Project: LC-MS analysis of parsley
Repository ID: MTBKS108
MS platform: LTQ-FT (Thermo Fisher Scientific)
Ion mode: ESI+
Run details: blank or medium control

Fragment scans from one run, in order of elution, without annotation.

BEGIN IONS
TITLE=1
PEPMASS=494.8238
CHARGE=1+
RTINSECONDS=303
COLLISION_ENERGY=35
220.9730 27
242.9681 22
319.2765 29
405.1192 28
407.2494 82
435.3930 32
437.3125 91
451.1200 100
453.2356 29
465.4429 62
471.3716 24
472.5699 31
476.2525 43
477.3518 52
END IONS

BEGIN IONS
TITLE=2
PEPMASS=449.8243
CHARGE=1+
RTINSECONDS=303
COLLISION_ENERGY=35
389.1301 40
391.4095 33
396.3771 25
403.1497 67
404.1521 50
405.1916 40
408.1244 28
409.0140 31
418.4354 29
419.3924 86
431.1703 100
432.2979 67
433.2525 25
440.5226 30
END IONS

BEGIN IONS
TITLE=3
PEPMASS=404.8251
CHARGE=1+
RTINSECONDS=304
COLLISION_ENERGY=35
315.0432 33
327.1749 23
333.1505 18
343.2061 18
345.2436 49
347.0410 34
351.0873 39
363.6856 83
375.3307 100
382.3057 23
386.3399 51
387.1438 56
389.9294 37
395.9127 22
END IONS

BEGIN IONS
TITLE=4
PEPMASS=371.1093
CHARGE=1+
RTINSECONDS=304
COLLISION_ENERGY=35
133.0438 48
177.1135 44
220.8140 13
265.0101 14
283.1811 49
325.2876 26
327.1508 30
329.7804 38
335.2330 11
340.8888 9
342.0819 21
349.9574 12
353.2782 33
355.1902 100
END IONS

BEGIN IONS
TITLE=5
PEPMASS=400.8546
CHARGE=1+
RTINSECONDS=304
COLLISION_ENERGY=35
201.9913 19
308.2910 20
313.0201 47
314.2681 19
355.4095 30
357.1986 26
359.8874 100
369.1981 94
377.3435 30
380.4352 19
383.1400 36
384.7411 21
386.9508 19
392.4296 21
END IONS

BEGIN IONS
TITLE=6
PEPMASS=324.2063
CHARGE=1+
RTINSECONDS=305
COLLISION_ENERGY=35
212.1547 3
268.1929 100
END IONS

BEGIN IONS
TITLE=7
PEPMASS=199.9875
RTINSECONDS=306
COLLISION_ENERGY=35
158.8805 100
181.9929 2
END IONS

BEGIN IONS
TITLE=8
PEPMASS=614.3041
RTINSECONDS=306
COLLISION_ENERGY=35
387.0271 60
432.5060 46
513.5309 88
523.7841 53
558.8469 83
566.4141 80
567.7068 100
571.1129 60
578.7180 43
584.0190 52
596.3692 66
597.3817 47
606.4315 73
609.9185 90
END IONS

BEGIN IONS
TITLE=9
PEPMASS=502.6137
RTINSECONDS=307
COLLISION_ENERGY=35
155.0897 44
281.2701 11
323.0140 21
358.1597 21
362.4060 16
443.1135 21
444.5424 11
456.7495 27
458.6993 25
461.9474 26
484.1739 100
485.0750 74
485.8250 24
496.9574 15
END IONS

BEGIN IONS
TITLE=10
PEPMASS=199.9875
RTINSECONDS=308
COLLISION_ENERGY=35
158.8851 100
176.8059 1
181.7890 2
END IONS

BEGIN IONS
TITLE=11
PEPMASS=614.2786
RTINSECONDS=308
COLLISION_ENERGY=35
226.2473 24
249.9847 38
488.7412 49
523.5953 28
534.8742 40
558.4648 34
567.5558 100
577.8723 56
584.1485 52
595.5491 50
596.2168 89
600.9694 36
602.3364 40
605.0154 19
END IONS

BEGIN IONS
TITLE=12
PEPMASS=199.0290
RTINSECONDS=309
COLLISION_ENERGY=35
69.0417 6
79.0174 3
81.0660 7
82.9464 13
93.0916 4
95.0617 6
97.0752 17
100.0692 4
107.0055 8
111.0644 11
114.0829 4
121.0801 8
157.9610 100
181.0845 5
END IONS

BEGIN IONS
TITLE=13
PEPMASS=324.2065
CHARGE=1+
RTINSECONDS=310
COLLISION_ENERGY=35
212.1681 3
268.1810 100
END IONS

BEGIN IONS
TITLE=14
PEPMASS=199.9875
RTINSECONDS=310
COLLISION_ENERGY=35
158.9490 100
182.0173 2
END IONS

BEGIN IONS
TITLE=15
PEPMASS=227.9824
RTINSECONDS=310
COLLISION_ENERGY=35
81.0104 1
127.1270 1
171.1132 1
186.9523 100
205.1418 1
210.0721 4
END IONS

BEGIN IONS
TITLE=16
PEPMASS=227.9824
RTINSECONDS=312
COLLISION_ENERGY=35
185.1500 1
186.9891 100
193.1241 1
204.9968 1
210.1111 3
211.2126 1
END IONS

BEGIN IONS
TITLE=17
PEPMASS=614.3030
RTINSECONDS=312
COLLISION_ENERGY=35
267.2243 37
337.0647 22
354.2296 41
422.8691 25
439.5231 42
552.6384 21
567.9413 81
571.8238 58
572.9008 47
585.2591 32
587.6910 24
595.3408 22
596.0043 87
596.7023 100
END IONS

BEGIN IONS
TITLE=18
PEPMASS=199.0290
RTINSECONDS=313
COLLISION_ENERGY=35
68.9761 8
81.0145 7
83.0392 12
93.0610 6
95.0729 5
96.9425 16
99.8666 5
106.9931 7
110.9894 9
114.1317 3
121.0812 9
128.1420 4
157.9117 100
181.1838 4
END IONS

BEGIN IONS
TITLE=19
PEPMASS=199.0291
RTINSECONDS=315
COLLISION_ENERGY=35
68.9311 9
80.9466 8
82.9655 16
93.0396 7
94.9208 7
96.9060 16
100.0539 6
107.0275 5
111.0495 13
114.0627 6
121.0331 10
125.1242 5
157.9788 100
181.0809 5
END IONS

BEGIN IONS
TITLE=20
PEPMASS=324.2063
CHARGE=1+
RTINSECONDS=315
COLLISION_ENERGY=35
149.0368 1
212.0503 3
213.1789 3
268.1672 80
269.1707 100
283.8684 2
296.7397 2
307.1011 4
END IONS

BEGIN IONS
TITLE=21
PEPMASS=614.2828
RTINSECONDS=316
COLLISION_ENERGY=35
313.1965 7
324.1573 7
428.3622 23
459.3894 10
510.5612 8
539.8953 11
567.9439 28
569.0618 21
572.8294 27
591.9459 18
592.5762 9
595.7714 100
596.6534 41
607.1237 14
END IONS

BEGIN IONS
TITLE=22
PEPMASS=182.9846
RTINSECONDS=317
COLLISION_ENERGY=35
141.8966 100
159.8210 2
165.0258 1
END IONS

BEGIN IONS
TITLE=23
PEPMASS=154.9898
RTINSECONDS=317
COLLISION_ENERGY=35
113.8519 100
END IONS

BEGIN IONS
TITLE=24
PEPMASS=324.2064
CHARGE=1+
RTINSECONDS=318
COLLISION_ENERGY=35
212.0780 3
213.2226 2
268.1791 81
269.1751 100
283.9322 2
307.2623 3
END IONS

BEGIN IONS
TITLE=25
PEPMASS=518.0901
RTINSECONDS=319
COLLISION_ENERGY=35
172.0331 13
316.1873 16
363.2565 17
373.7809 17
415.4550 15
447.4092 14
455.2555 34
458.8257 16
472.1578 16
474.2452 39
482.9763 35
497.2334 45
499.3989 100
505.8381 25
END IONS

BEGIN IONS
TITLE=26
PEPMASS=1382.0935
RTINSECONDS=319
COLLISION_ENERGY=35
1270.5674 77
1306.9417 100
END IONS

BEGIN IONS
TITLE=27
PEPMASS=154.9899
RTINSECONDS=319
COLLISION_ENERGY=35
113.8457 100
END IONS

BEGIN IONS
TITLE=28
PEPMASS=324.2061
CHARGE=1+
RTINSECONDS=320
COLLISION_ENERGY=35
212.0832 4
213.0495 4
268.1644 89
269.1766 100
284.0124 3
296.2199 1
306.9836 3
309.3494 1
END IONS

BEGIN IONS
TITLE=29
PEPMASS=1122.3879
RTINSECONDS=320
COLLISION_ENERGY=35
666.2427 3
678.2020 5
766.1818 7
767.4292 3
778.1436 22
790.2552 7
858.1199 5
878.1528 24
879.0808 8
890.1316 23
891.0725 8
990.1694 100
991.1859 11
1098.0220 4
END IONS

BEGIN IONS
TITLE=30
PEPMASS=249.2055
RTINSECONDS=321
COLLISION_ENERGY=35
101.0189 6
114.9365 34
116.9760 14
172.9460 100
174.9221 12
191.1284 4
193.0584 10
203.0076 22
204.9341 7
208.0721 17
208.9676 12
220.9836 20
226.0042 3
231.0244 20
END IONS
